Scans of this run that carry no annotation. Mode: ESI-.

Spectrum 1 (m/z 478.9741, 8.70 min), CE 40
(61.9885 3)|(68.9769 3)|(201.0715 44)|(202.0788 97)|(202.1029 6)|(203.0872 100)|(242.9864 4)|(353.2063 3)|(415.4456 3)

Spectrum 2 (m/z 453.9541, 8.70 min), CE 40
(61.9885 15)|(143.9922 3)|(201.0719 39)|(202.0788 100)|(203.0510 3)|(203.0873 97)|(289.9505 3)|(368.7986 2)

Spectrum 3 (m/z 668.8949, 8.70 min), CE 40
(61.9885 7)|(146.9664 5)|(201.0715 36)|(202.0788 99)|(203.0874 100)|(275.0394 3)|(606.9158 4)

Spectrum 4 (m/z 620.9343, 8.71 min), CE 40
(61.9884 9)|(146.9663 7)|(201.0345 3)|(201.0719 36)|(202.0557 5)|(202.0788 98)|(202.9774 4)|(203.0350 4)|(203.0870 100)|(606.9392 3)

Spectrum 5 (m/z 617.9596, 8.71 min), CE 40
(61.9884 12)|(73.0552 3)|(146.9653 3)|(201.0719 34)|(202.0788 96)|(202.9783 3)|(203.0525 3)|(203.0870 100)

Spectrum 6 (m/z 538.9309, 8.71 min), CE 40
(61.9885 10)|(114.1097 3)|(146.9668 5)|(186.1481 2)|(201.0715 41)|(202.0788 94)|(202.1027 6)|(202.9781 4)|(203.0872 100)|(298.6895 3)|(487.3763 3)|(502.3847 3)

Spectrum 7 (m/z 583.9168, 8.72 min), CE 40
(61.9885 11)|(68.9073 2)|(146.9661 8)|(201.0717 32)|(202.0788 92)|(203.0873 100)|(304.6959 2)|(334.9347 3)|(380.2770 2)|(387.1984 2)

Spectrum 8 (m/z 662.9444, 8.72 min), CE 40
(61.9888 5)|(146.9659 6)|(201.0712 38)|(201.9513 3)|(202.0553 2)|(202.0788 92)|(203.0872 100)|(238.9717 2)|(303.7922 2)

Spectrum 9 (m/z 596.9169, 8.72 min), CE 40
(61.9885 12)|(66.8812 3)|(143.9902 2)|(146.9664 5)|(201.0717 30)|(202.0545 2)|(202.0788 94)|(203.0874 100)|(559.8774 3)

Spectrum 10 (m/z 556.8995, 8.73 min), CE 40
(61.9884 9)|(146.9656 5)|(176.9727 3)|(201.0718 37)|(202.0788 90)|(203.0508 4)|(203.0871 100)|(302.2217 3)

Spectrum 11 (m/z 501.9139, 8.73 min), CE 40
(61.9885 12)|(146.9661 8)|(201.0715 40)|(202.0788 100)|(203.0871 99)|(314.8617 3)|(418.0496 3)

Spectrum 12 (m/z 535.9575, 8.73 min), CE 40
(61.9883 13)|(90.0892 2)|(201.0712 39)|(202.0788 88)|(203.0518 3)|(203.0870 100)|(331.9586 4)

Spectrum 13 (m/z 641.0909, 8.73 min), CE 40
(61.9885 9)|(146.9660 4)|(201.0716 41)|(202.0788 92)|(202.9791 3)|(203.0510 4)|(203.0869 100)|(207.8419 3)

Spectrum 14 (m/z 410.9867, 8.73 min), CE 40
(59.0138 22)|(141.0172 15)|(201.0713 38)|(202.0788 94)|(202.9780 4)|(203.0866 100)|(219.0810 3)|(246.9802 22)|(328.9844 4)

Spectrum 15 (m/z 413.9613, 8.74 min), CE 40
(61.9885 21)|(82.0111 3)|(143.9921 4)|(201.0720 38)|(202.0568 2)|(202.0788 86)|(203.0871 100)|(244.8029 3)|(249.9569 7)

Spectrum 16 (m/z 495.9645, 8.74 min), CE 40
(61.9884 19)|(143.9924 3)|(201.0714 33)|(202.0788 100)|(203.0870 91)|(331.9585 4)

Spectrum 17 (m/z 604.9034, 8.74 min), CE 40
(52.8975 3)|(61.9886 5)|(108.9596 3)|(201.0718 38)|(202.0788 100)|(203.0871 89)|(263.9685 3)|(383.4164 3)

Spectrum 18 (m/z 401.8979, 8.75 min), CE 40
(57.8889 3)|(61.9882 6)|(146.9659 6)|(201.0715 44)|(202.0555 6)|(202.0788 87)|(203.0868 100)|(259.1676 3)

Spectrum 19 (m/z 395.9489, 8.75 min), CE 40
(61.9886 11)|(67.9306 3)|(146.9665 7)|(201.0715 32)|(202.0788 100)|(203.0872 90)|(239.8348 3)

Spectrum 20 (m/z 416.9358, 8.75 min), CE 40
(61.9882 14)|(146.9668 11)|(195.1528 3)|(201.0724 35)|(202.0788 98)|(203.0872 100)|(219.0819 3)|(379.9896 3)

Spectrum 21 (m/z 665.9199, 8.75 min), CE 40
(61.9886 12)|(146.9668 7)|(195.8303 3)|(197.9939 3)|(201.0710 36)|(202.0586 2)|(202.0788 96)|(202.9764 4)|(203.0872 100)|(424.1700 3)

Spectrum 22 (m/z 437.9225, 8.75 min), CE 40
(61.9884 7)|(106.0338 3)|(201.0714 40)|(202.0788 98)|(202.9774 4)|(203.0875 100)|(237.2592 3)

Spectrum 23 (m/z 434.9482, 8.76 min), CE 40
(93.0982 3)|(100.9776 3)|(182.2154 3)|(188.9401 7)|(201.0716 41)|(202.0788 100)|(203.0867 98)|(206.9501 4)|(270.9441 5)

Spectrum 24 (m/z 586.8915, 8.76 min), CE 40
(61.9886 6)|(146.9658 7)|(201.0716 39)|(202.0788 92)|(202.9779 4)|(203.0873 100)|(306.3497 3)|(337.9099 3)|(520.4913 3)

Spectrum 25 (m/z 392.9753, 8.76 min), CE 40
(61.9884 17)|(146.9663 6)|(188.9395 4)|(201.0716 40)|(202.0788 93)|(203.0872 100)|(392.9759 8)

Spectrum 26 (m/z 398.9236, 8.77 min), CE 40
(61.9885 10)|(68.9497 3)|(78.0957 2)|(118.9738 2)|(145.1188 3)|(146.9657 7)|(201.0718 35)|(202.0788 94)|(203.0868 100)|(369.3444 3)

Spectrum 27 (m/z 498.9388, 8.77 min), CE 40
(61.9884 17)|(91.8790 3)|(146.9666 8)|(201.0715 37)|(202.0788 90)|(203.0511 3)|(203.0873 100)|(315.0143 3)|(334.9353 4)

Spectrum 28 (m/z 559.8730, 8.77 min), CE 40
(61.9885 5)|(146.9660 3)|(201.0715 39)|(202.0788 93)|(202.9783 2)|(203.0872 100)|(486.0839 2)|(511.0678 2)

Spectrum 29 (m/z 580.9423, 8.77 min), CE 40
(61.9884 7)|(146.9664 6)|(201.0714 31)|(202.0788 96)|(203.0872 100)|(219.0813 2)

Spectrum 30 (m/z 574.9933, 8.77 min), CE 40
(61.9883 2)|(201.0714 37)|(202.0788 87)|(203.0870 100)

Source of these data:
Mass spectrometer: Thermo Orbitrap Exploris 120
Method: QC scan range m/z 390-1050
Run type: pooled QC
Run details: material: Colon; chromatography: HILIC; Atlantis Premier BEH Z-HILIC Column (2.1 × 100 mm, 1.7 μm)
Dataset: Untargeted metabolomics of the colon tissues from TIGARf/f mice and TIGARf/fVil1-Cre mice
